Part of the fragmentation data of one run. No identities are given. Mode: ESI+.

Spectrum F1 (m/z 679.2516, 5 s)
337.1045 464
338.1075 87
365.1360 999
366.1402 182
367.1395 21

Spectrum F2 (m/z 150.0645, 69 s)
77.0406 216
95.0508 325
105.0367 999
106.0391 77
127.0172 26
134.0231 32
137.0240 48

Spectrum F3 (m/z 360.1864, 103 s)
105.0352 758
106.0391 58
149.0620 55
163.0778 999
164.0807 72
181.0521 187
285.0663 49

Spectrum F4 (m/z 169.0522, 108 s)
69.0005 139
84.9618 79
102.9725 57
111.0097 999
111.0456 54
112.0135 48
124.0174 74
126.0331 390
127.0369 63
141.0569 464

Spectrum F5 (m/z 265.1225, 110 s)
83.0629 35
84.0466 391
91.0563 460
92.0597 35
101.0738 21
129.0675 57
130.0521 999
131.0561 35
136.0786 105
147.0799 42

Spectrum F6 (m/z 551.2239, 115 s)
233.0797 45
259.0535 37
270.0791 71
287.1050 999
288.1082 156
321.0756 39
337.1111 685
338.1129 299
339.1205 55
365.1430 56

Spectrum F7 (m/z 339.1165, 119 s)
105.0356 248
163.0781 230
217.0448 68
337.1116 999
339.1159 37

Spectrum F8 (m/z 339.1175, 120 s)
105.0355 326
149.0599 50
163.0776 246
235.0527 51
337.1103 999
339.1161 67

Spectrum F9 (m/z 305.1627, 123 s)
105.0364 23
122.0393 13
137.0625 153
138.0632 18
151.0412 12
209.0647 10
215.0281 14
217.0480 11
249.0474 11
305.1629 999

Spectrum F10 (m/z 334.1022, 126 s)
105.0353 295
149.0627 999
150.0664 108
215.0280 20

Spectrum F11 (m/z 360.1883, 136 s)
105.0362 501
106.0414 70
137.0648 53
151.0426 80
163.0783 999
164.0810 54
181.0533 383

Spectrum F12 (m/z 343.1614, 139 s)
91.0591 34
105.0359 999
106.0384 75
125.0628 41
153.0582 307
154.0652 150
163.0793 900
164.0816 72
181.0500 74
185.0852 319

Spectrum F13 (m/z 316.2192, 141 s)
81.0724 24
102.0938 188
105.0363 384
106.0392 25
115.0404 21
123.1203 52
128.1098 25
149.0630 999
150.0667 114
316.2188 44

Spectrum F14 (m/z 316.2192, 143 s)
81.0732 24
102.0938 298
105.0360 352
106.0401 32
115.0411 36
123.1196 109
128.1100 37
149.0629 999
150.0664 112
316.2200 43

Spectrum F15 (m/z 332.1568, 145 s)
105.0361 222
106.0393 21
149.0627 999
150.0668 116
167.0745 28

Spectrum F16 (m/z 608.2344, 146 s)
126.0251 999
321.2309 291
331.2120 728
333.2285 518
337.1136 402
349.2243 469
351.2419 321
458.2468 401
464.2550 346
476.2573 405

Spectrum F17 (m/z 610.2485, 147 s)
126.0246 999
321.2303 378
331.2142 504
333.2276 753
337.1140 412
349.2250 627
458.2475 393
464.2577 495
474.2369 318
476.2545 361

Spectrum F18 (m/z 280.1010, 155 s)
92.0525 353
108.0474 603
122.0745 74
124.0901 999
125.0929 90
156.0155 494
186.0380 145
204.0490 648
205.0515 66
213.1186 189

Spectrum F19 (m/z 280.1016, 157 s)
92.0525 359
108.0476 588
122.0749 82
124.0904 999
125.0930 83
156.0157 456
186.0383 129
204.0494 591
205.0519 59
213.1191 192

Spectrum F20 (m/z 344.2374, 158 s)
89.0626 578
105.0366 999
106.0407 78
133.0896 362
135.0862 40
163.0797 917
164.0840 155
177.1160 107
301.0791 38
327.2093 70

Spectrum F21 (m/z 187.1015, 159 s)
67.0564 127
79.0572 394
81.0733 592
91.0558 75
93.0726 100
95.0513 127
95.0883 999
105.0476 131
105.0724 231
123.0833 702

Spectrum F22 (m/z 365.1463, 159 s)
105.0364 23
157.1054 23
199.0716 27
225.0527 21
243.0629 42
305.1656 356
306.1660 74
363.1722 999
365.1484 211

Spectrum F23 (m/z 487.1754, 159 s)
105.0366 21
209.0832 395
210.0883 47
226.0348 39
267.1805 26
301.0813 999
302.0833 158
303.0767 51

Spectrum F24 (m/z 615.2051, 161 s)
301.0812 137
302.0852 23
337.1142 999
338.1166 215
339.1181 30

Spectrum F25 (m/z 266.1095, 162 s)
84.0473 601
91.0571 999
92.0617 29
96.0708 24
102.0578 199
130.0532 603
148.0637 223
149.0992 25
215.0252 32
251.1817 43

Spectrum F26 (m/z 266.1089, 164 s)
84.0473 465
91.0571 999
92.0609 146
102.0574 278
105.0470 40
105.0729 42
130.0534 574
148.0649 239
197.0170 85
215.0266 91

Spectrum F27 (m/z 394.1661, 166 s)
204.0940 61
216.0938 999
217.0974 158
230.1084 184
240.0938 502
241.0981 109
246.1040 169
268.0900 90
300.1174 617
301.1209 145

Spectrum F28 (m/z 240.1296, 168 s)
83.0395 38
105.0375 60
109.0682 36
111.0354 101
126.0583 999
127.0598 40
147.0850 27
149.1019 47
163.0765 28
240.1293 487

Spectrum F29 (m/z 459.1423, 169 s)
182.0550 932
183.0550 73
184.0507 31
208.0346 999
209.0360 125
210.0296 44
327.0964 441
328.0993 77

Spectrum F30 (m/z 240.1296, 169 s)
91.0564 73
99.0476 56
111.0348 147
123.0836 49
126.0576 999
135.0834 52
240.1310 294

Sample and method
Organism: Homo sapiens
Acquired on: maXis
Preparation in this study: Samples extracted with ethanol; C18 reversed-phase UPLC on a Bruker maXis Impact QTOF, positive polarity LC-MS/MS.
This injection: material: feces; method: C18 RP-UPLC maXis Impact positive mode; clinical group: healthy late preterm infant
Keywords: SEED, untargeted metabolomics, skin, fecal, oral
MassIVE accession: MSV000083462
